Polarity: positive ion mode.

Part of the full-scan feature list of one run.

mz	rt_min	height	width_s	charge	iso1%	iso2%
102.019	6.22	2.1e1	5	-	-	-
171.992	6.22	1.6e1	9	-	-	-
643.125	6.23	8.7e1	4	-	-	-
761.164	6.23	2.2e1	3	-	-	-
159.967	6.23	1.8e1	5	-	-	-
796.209	6.23	1.6e1	5	-	-	-
115.076	6.24	1.5e1	2	-	-	-
111.991	6.26	1.7e1	4	-	-	-
1461.602	6.27	3.7e1	3	-	-	-
479.102	6.27	1.8e1	6	-	-	-
509.107	6.28	5.8e1	4	-	-	-
331.069	6.28	4.8e1	6	-	-	-
691.171	6.28	3.1e1	2	-	-	-
422.253	6.32	5.2e1	2	-	-	-
215.162	6.32	2.3e1	3	-	-	-
408.234	6.32	2.2e1	3	-	-	-
186.953	6.33	3.6e1	6	-	-	-
257.222	6.33	2.1e1	2	-	-	-
613.117	6.33	8.7e1	3	-	-	-
481.280	6.33	5.4e1	2	-	-	-
301.242	6.33	3.1e1	3	-	-	-
269.071	6.34	1.7e1	5	-	-	-
670.142	6.35	5.0e1	4	-	-	-
475.093	6.35	4.5e1	3	-	-	-
130.009	6.35	1.9e1	10	-	-	-
110.023	6.36	1.8e1	6	-	-	-
447.195	6.37	6.3e1	3	-	-	-
1581.320	6.40	8.7e1	3	-	-	-
547.253	6.40	7.4e1	3	-	-	-
811.206	6.40	6.0e1	3	-	-	-
177.053	6.40	4.5e1	4	-	-	-
858.210	6.40	4.3e1	2	-	-	-
808.632	6.40	3.3e1	2	-	-	-
555.111	6.42	2.2e1	4	-	-	-
195.134	6.44	2.7e1	4	-	-	-
669.133	6.47	5.1e1	3	-	-	-
730.159	6.48	4.4e1	4	-	-	-
115.969	6.48	1.9e1	9	-	-	-
102.019	6.48	1.6e1	6	-	-	-
128.954	6.50	5.7e1	7	-	-	-
699.138	6.55	6.7e1	3	-	-	-
128.955	6.58	5.2e1	14	-	-	-
110.021	6.58	1.8e1	7	-	-	-
141.961	6.60	3.6e1	8	-	-	-
130.012	6.60	2.0e1	11	-	-	-
186.953	6.60	4.6e1	14	-	-	-
549.266	6.62	6.7e1	3	-	-	-
110.022	6.62	1.9e1	11	-	-	-
145.932	6.63	1.6e1	4	-	-	-
567.275	6.64	3.7e1	4	-	-	-
112.019	6.66	3.3e1	34	-	-	-
111.985	6.67	2.1e1	8	-	-	-
141.965	6.71	3.9e1	3	-	-	-
115.967	6.71	1.9e1	5	-	-	-
156.966	6.72	1.6e1	7	-	-	-
130.013	6.74	1.7e1	3	-	-	-
844.163	6.74	1.6e1	5	-	-	-
557.128	6.75	6.6e1	3	-	-	-
141.962	6.75	4.4e1	9	-	-	-
169.976	6.77	1.8e1	7	-	-	-
285.157	6.79	3.8e1	3	-	-	-
130.009	6.79	2.1e1	7	-	-	-
128.953	6.83	5.5e1	3	-	-	-
110.023	6.88	2.0e1	7	-	-	-
111.022	6.88	7.3e1	80	-	-	-
113.968	6.88	6.7e1	92	-	-	-
115.970	6.88	2.1e1	6	-	-	-
869.169	6.89	1.9e1	2	-	-	-
599.134	6.90	4.7e1	4	-	-	-
111.987	6.91	2.6e1	14	-	-	-
415.135	6.94	1.9e1	5	-	-	-
271.051	6.98	6.5e1	4	-	-	-
130.970	6.99	6.4e1	39	-	-	-
158.003	7.00	3.7e1	15	-	-	-
809.162	7.00	2.6e1	6	-	-	-
839.160	7.00	2.4e1	5	-	-	-
557.128	7.01	5.8e1	3	-	-	-
102.019	7.01	2.0e1	5	-	-	-
115.970	7.02	1.8e1	4	-	-	-
186.954	7.04	3.7e1	7	-	-	-
329.053	7.04	1.6e1	4	-	-	-
169.973	7.04	1.6e1	9	-	-	-
509.109	7.06	1.9e1	6	-	-	-
330.063	7.07	5.3e1	4	-	-	-
141.963	7.09	4.2e1	5	-	-	-
645.237	7.09	2.6e1	3	-	-	-
115.967	7.09	1.8e1	5	-	-	-
128.955	7.10	5.7e1	16	-	-	-
158.000	7.10	2.5e1	5	-	-	-
154.990	7.13	1.6e1	4	-	-	-
387.124	7.15	3.5e1	5	-	-	-
374.270	7.15	6.6e1	5	-	-	-
346.243	7.15	6.5e1	4	-	-	-
360.257	7.15	6.2e1	5	-	-	-
695.349	7.15	4.6e1	3	-	-	-
706.303	7.15	3.9e1	4	1	49	-
475.311	7.15	3.2e1	4	-	-	-
347.251	7.15	1.5e1	4	-	-	-
603.381	7.16	8.1e1	3	-	-	-
487.311	7.16	7.8e1	3	-	-	-
235.163	7.16	7.1e1	4	-	-	-
716.322	7.16	7.0e1	4	-	-	-
708.312	7.16	6.9e1	3	1	73	-
177.124	7.16	6.6e1	6	-	-	-
267.058	7.16	4.0e1	5	-	-	-
775.221	7.16	1.6e1	3	-	-	-
1039.494	7.16	1.5e1	2	-	-	-
213.143	7.17	7.9e1	4	-	-	-
367.167	7.17	7.1e1	5	-	-	-
307.074	7.17	6.1e1	4	-	-	-
133.104	7.17	5.6e1	4	-	-	-
1092.423	7.17	4.7e1	4	-	-	-
692.312	7.17	3.7e1	4	-	-	-
424.131	7.17	3.2e1	3	-	-	-
107.088	7.17	2.4e1	4	-	-	-
557.130	7.20	5.1e1	4	-	-	-
130.009	7.21	1.8e1	5	-	-	-
158.003	7.22	3.5e1	18	-	-	-
661.218	7.25	3.4e1	5	-	-	-
115.970	7.25	2.3e1	8	-	-	-
616.250	7.26	3.0e1	5	-	-	-
449.240	7.26	1.6e1	4	-	-	-
186.956	7.26	4.3e1	7	-	-	-
111.987	7.26	2.2e1	10	-	-	-
659.090	7.28	5.5e1	5	-	-	-
139.991	7.28	1.6e1	7	-	-	-
100.514	7.28	1.5e1	7	-	-	-
186.952	7.30	5.0e1	5	-	-	-
112.019	7.30	3.4e1	12	-	-	-
102.018	7.30	2.1e1	15	-	-	-
549.099	7.30	2.1e1	4	-	-	-
169.973	7.31	2.0e1	6	-	-	-
113.969	7.31	5.6e1	14	-	-	-
115.968	7.34	1.6e1	9	-	-	-
130.969	7.39	6.5e1	15	-	-	-
396.203	7.40	2.6e1	3	-	-	-
432.086	7.41	1.5e1	5	-	-	-
112.021	7.42	3.3e1	8	-	-	-
401.160	7.42	3.2e1	3	-	-	-
128.954	7.43	5.4e1	18	-	-	-
186.957	7.43	4.3e1	11	-	-	-
156.968	7.44	1.7e1	4	-	-	-
112.019	7.45	3.1e1	11	-	-	-
130.014	7.45	2.0e1	9	-	-	-
599.138	7.46	3.5e1	3	-	-	-
139.990	7.48	1.6e1	9	-	-	-
112.022	7.50	3.2e1	3	-	-	-
112.964	7.50	2.6e1	4	-	-	-
147.119	7.51	7.7e1	4	-	-	-
283.053	7.51	4.4e1	4	-	-	-
158.001	7.52	3.7e1	6	-	-	-
323.072	7.53	6.3e1	5	-	-	-
238.057	7.53	4.4e1	4	-	-	-
100.511	7.53	1.6e1	3	-	-	-
186.951	7.53	2.8e1	6	-	-	-
525.099	7.53	2.6e1	3	-	-	-
111.989	7.54	1.9e1	7	-	-	-
613.252	7.56	4.3e1	6	-	-	-
107.093	7.57	1.5e1	6	-	-	-
196.137	7.58	5.8e1	6	-	-	-
267.054	7.58	4.5e1	5	-	-	-
713.357	7.58	3.9e1	4	-	-	-
1045.541	7.58	2.7e1	3	-	-	-
376.285	7.59	5.9e1	6	-	-	-
171.101	7.59	4.1e1	5	-	-	-
1100.474	7.59	3.1e1	3	-	-	-
711.342	7.59	1.9e1	4	-	-	-
880.204	7.59	1.8e1	3	-	-	-
387.144	7.59	8.2e1	6	1	25	39
712.341	7.59	6.0e1	5	-	-	-
348.259	7.59	5.7e1	5	-	-	-
489.326	7.59	5.7e1	4	-	-	-
167.145	7.59	3.9e1	5	-	-	-
151.114	7.59	3.1e1	5	-	-	-
313.229	7.59	2.6e1	4	-	-	-
696.325	7.59	2.5e1	4	-	-	-
597.258	7.59	2.0e1	4	-	-	-
779.251	7.59	1.5e1	4	-	-	-
159.117	7.60	7.0e1	7	-	-	-
369.181	7.60	5.1e1	4	-	-	-
1068.499	7.60	1.9e1	4	-	-	-
1101.464	7.61	2.2e1	3	1	104	-
283.104	7.61	1.8e1	4	-	-	-
123.117	7.62	1.5e1	4	-	-	-
141.959	7.63	2.4e1	10	-	-	-
111.984	7.64	1.7e1	5	-	-	-
600.273	7.65	3.1e1	3	-	-	-
598.272	7.66	6.8e1	5	-	-	-
599.282	7.67	4.4e1	6	-	-	-
480.206	7.68	5.7e1	4	-	-	-
237.138	7.69	7.8e1	5	1	19	-
133.103	7.69	7.6e1	5	-	-	-
135.118	7.69	6.4e1	5	-	-	-
277.087	7.69	1.7e1	4	-	-	-
501.168	7.69	1.5e1	4	-	-	-
237.143	7.70	8.2e1	6	1	18	-
273.070	7.70	5.3e1	4	-	-	-
267.102	7.70	5.2e1	5	-	-	-
481.213	7.70	3.7e1	4	-	-	-
105.073	7.70	3.6e1	6	-	-	-
270.071	7.70	3.6e1	5	-	-	-
467.245	7.70	3.3e1	5	-	-	-
121.102	7.70	3.0e1	6	-	-	-
751.265	7.70	2.6e1	4	-	-	-
167.141	7.70	2.2e1	6	-	-	-
109.107	7.70	2.1e1	4	-	-	-
119.087	7.70	7.6e1	5	-	-	-
137.132	7.70	7.0e1	5	-	-	-
750.244	7.70	5.6e1	4	-	-	-
198.151	7.70	4.7e1	4	-	-	-
752.252	7.70	3.8e1	4	-	-	-
536.121	7.70	2.8e1	5	-	-	-
280.078	7.70	2.4e1	6	-	-	-
107.089	7.70	2.2e1	3	-	-	-
753.278	7.70	1.9e1	4	-	-	-
123.083	7.71	2.4e1	5	-	-	-
137.097	7.71	1.9e1	4	-	-	-
277.074	7.72	1.6e1	5	-	-	-
100.513	7.75	2.1e1	3	-	-	-
141.963	7.75	3.2e1	4	-	-	-
115.970	7.76	1.6e1	5	-	-	-
112.016	7.77	3.9e1	3	-	-	-
158.003	7.79	3.5e1	8	-	-	-
241.876	7.79	1.5e1	3	-	-	-
112.019	7.80	3.4e1	9	-	-	-
110.021	7.80	2.2e1	12	-	-	-
130.012	7.81	2.2e1	7	-	-	-
100.514	7.81	1.6e1	3	-	-	-
102.018	7.84	1.7e1	6	-	-	-
143.956	7.86	1.5e1	4	-	-	-
186.954	7.87	4.5e1	16	-	-	-
154.989	7.89	1.8e1	5	-	-	-
602.310	7.90	3.7e1	3	-	-	-
524.222	7.90	1.6e1	2	-	-	-
182.981	7.92	1.5e1	6	-	-	-
639.199	7.93	7.3e1	7	-	-	-
505.237	7.94	3.1e1	7	-	-	-
487.236	7.94	3.1e1	6	-	-	-
565.254	7.94	1.9e1	5	-	-	-
141.960	7.95	4.2e1	14	-	-	-
513.254	7.95	3.6e1	6	-	-	-
505.248	7.96	3.9e1	5	-	-	-
110.018	7.97	2.3e1	6	-	-	-
302.239	7.97	3.1e1	7	-	-	-
547.258	7.98	3.6e1	7	-	-	-
636.184	8.00	2.3e1	3	-	-	-
299.229	8.00	2.2e1	3	-	-	-
679.217	8.01	1.5e1	3	-	-	-
141.965	8.03	4.3e1	7	-	-	-
111.988	8.03	2.4e1	18	-	-	-
885.152	8.03	1.8e1	5	-	-	-
467.231	8.04	1.7e1	5	-	-	-
113.968	8.05	6.6e1	90	1	14	-
102.015	8.05	1.6e1	3	-	-	-
100.511	8.08	1.6e1	16	-	-	-
115.971	8.09	2.2e1	6	-	-	-
141.960	8.10	3.8e1	3	-	-	-
301.236	8.10	2.5e1	3	-	-	-
130.008	8.10	2.0e1	6	-	-	-
171.992	8.10	1.5e1	6	-	-	-
130.012	8.11	2.1e1	5	-	-	-
128.954	8.12	5.6e1	39	-	-	-
149.023	8.13	3.0e1	4	-	-	-
102.021	8.13	2.0e1	3	-	-	-
159.961	8.16	1.7e1	6	-	-	-
186.955	8.18	4.5e1	4	-	-	-
141.965	8.19	3.7e1	4	-	-	-
110.023	8.23	2.3e1	21	-	-	-
158.003	8.25	3.7e1	27	-	-	-
141.959	8.25	3.3e1	4	-	-	-
130.009	8.26	1.8e1	5	-	-	-
110.024	8.30	1.8e1	4	-	-	-
186.955	8.34	4.0e1	3	-	-	-
130.013	8.35	2.1e1	5	-	-	-
156.965	8.36	1.5e1	6	-	-	-
139.989	8.38	2.0e1	12	-	-	-
158.001	8.41	3.4e1	3	-	-	-
141.964	8.41	4.7e1	11	-	-	-
182.977	8.42	1.9e1	5	-	-	-
445.244	8.42	1.6e1	7	-	-	-
169.978	8.44	2.4e1	15	-	-	-
115.969	8.45	2.6e1	10	-	-	-
130.008	8.46	2.2e1	6	-	-	-
497.270	8.46	1.9e1	5	-	-	-
139.992	8.46	1.5e1	8	-	-	-
111.524	8.46	1.5e1	9	-	-	-
158.004	8.46	3.6e1	18	-	-	-
111.990	8.47	2.4e1	5	-	-	-
497.286	8.51	2.5e1	4	-	-	-
467.242	8.52	2.5e1	6	-	-	-
485.270	8.52	1.5e1	4	-	-	-
485.255	8.53	1.7e1	5	-	-	-
130.969	8.56	5.8e1	48	-	-	-
110.020	8.56	2.4e1	14	-	-	-
130.970	8.59	5.9e1	51	-	-	-
186.954	8.59	4.4e1	18	-	-	-
130.014	8.59	2.1e1	5	-	-	-
110.021	8.60	2.4e1	20	-	-	-
115.966	8.63	1.5e1	2	-	-	-
128.954	8.64	5.4e1	31	-	-	-
265.097	8.65	4.1e1	3	-	-	-
449.236	8.67	2.3e1	12	-	-	-
111.525	8.72	1.5e1	2	-	-	-
111.986	8.74	2.2e1	10	-	-	-
158.000	8.75	3.0e1	5	-	-	-
186.956	8.76	3.9e1	27	-	-	-
485.243	8.78	2.1e1	4	-	-	-
102.031	8.79	1.8e1	6	-	-	-
139.988	8.80	1.9e1	10	-	-	-
141.963	8.81	4.5e1	20	-	-	-
156.972	8.81	1.6e1	6	-	-	-
485.251	8.85	1.7e1	3	-	-	-
184.983	8.85	1.5e1	5	-	-	-
128.957	8.85	4.4e1	4	-	-	-
288.276	8.85	2.3e1	3	-	-	-
139.993	8.88	2.2e1	8	-	-	-
467.259	8.89	3.1e1	4	-	-	-
100.513	8.91	2.0e1	9	-	-	-
467.249	8.95	3.0e1	2	-	-	-
110.024	8.95	2.5e1	6	-	-	-
128.954	8.96	4.8e1	6	-	-	-
154.988	8.99	1.5e1	6	-	-	-
110.021	9.00	2.4e1	4	-	-	-
130.010	9.01	2.2e1	22	-	-	-
128.956	9.02	4.5e1	8	-	-	-
115.969	9.02	1.6e1	4	-	-	-
811.234	9.04	1.6e1	5	-	-	-
267.111	9.05	7.4e1	12	-	-	-
466.192	9.05	6.5e1	12	-	-	-
425.112	9.05	5.8e1	11	-	-	-
366.022	9.05	2.0e1	5	-	-	-
826.222	9.05	1.9e1	6	-	-	-
122.070	9.05	1.5e1	3	-	-	-
790.320	9.07	8.0e1	7	1	61	-
405.186	9.07	4.2e1	5	-	-	-
488.233	9.07	2.8e1	5	-	-	-
797.271	9.07	2.2e1	5	-	-	-
101.071	9.07	1.5e1	4	-	-	-
139.992	9.08	1.8e1	8	-	-	-
288.279	9.10	4.5e1	4	-	-	-
154.991	9.12	2.1e1	5	-	-	-
419.203	9.12	4.9e1	3	-	-	-
281.091	9.12	4.4e1	9	-	-	-
110.022	9.12	2.4e1	6	-	-	-
106.074	9.13	1.6e1	3	-	-	-
369.147	9.15	3.3e1	5	1	40	-
426.117	9.17	1.8e1	4	-	-	-
111.522	9.17	1.8e1	7	-	-	-
488.229	9.18	2.7e1	3	-	-	-
486.062	9.18	4.6e1	6	-	-	-
487.076	9.18	3.0e1	4	-	-	-
147.067	9.18	2.2e1	5	-	-	-
288.276	9.19	3.4e1	5	-	-	-
130.013	9.19	1.9e1	9	-	-	-
186.954	9.23	4.3e1	9	-	-	-
288.283	9.23	4.8e1	4	-	-	-
113.970	9.24	5.8e1	3	-	-	-
115.969	9.24	1.9e1	5	-	-	-
111.987	9.24	1.7e1	7	-	-	-
417.208	9.24	1.5e1	6	-	-	-
130.009	9.27	1.6e1	9	-	-	-
337.253	9.27	1.6e1	7	-	-	-
113.966	9.28	5.9e1	3	-	-	-
169.978	9.28	1.5e1	7	-	-	-
128.953	9.30	4.3e1	8	-	-	-
158.003	9.30	3.0e1	8	-	-	-
111.522	9.30	1.5e1	4	-	-	-
110.021	9.33	3.1e1	10	-	-	-
141.964	9.37	4.5e1	22	-	-	-
158.003	9.39	3.4e1	11	-	-	-
111.987	9.42	2.0e1	6	-	-	-
111.522	9.44	1.6e1	8	-	-	-
113.968	9.45	5.6e1	23	-	-	-
169.973	9.46	1.6e1	8	-	-	-
128.950	9.47	3.5e1	5	-	-	-
139.992	9.54	2.2e1	12	-	-	-
159.967	9.57	1.7e1	5	-	-	-
111.987	9.59	2.4e1	7	-	-	-
316.274	9.60	1.6e1	3	-	-	-
115.966	9.61	1.8e1	4	-	-	-
417.216	9.63	1.7e1	5	-	-	-
128.954	9.65	4.3e1	19	-	-	-
112.959	9.65	1.8e1	5	-	-	-
141.964	9.66	4.4e1	11	-	-	-
186.955	9.67	4.6e1	7	-	-	-
158.003	9.67	3.2e1	10	-	-	-
953.590	9.67	2.3e1	4	-	-	-
943.826	9.68	2.6e1	8	-	-	-
143.962	9.69	1.8e1	6	-	-	-
1179.015	9.70	2.6e1	9	2	123	-
184.981	9.70	1.6e1	4	-	-	-
115.972	9.70	1.5e1	4	-	-	-
100.512	9.71	2.3e1	20	-	-	-
130.971	9.72	4.6e1	6	-	-	-
1179.767	9.72	3.1e1	6	-	-	-
111.988	9.72	2.2e1	5	-	-	-
275.193	9.72	2.1e1	3	-	-	-
947.619	9.72	1.5e1	5	-	-	-
943.818	9.72	2.6e1	10	-	-	-
194.112	9.72	1.7e1	8	-	-	-
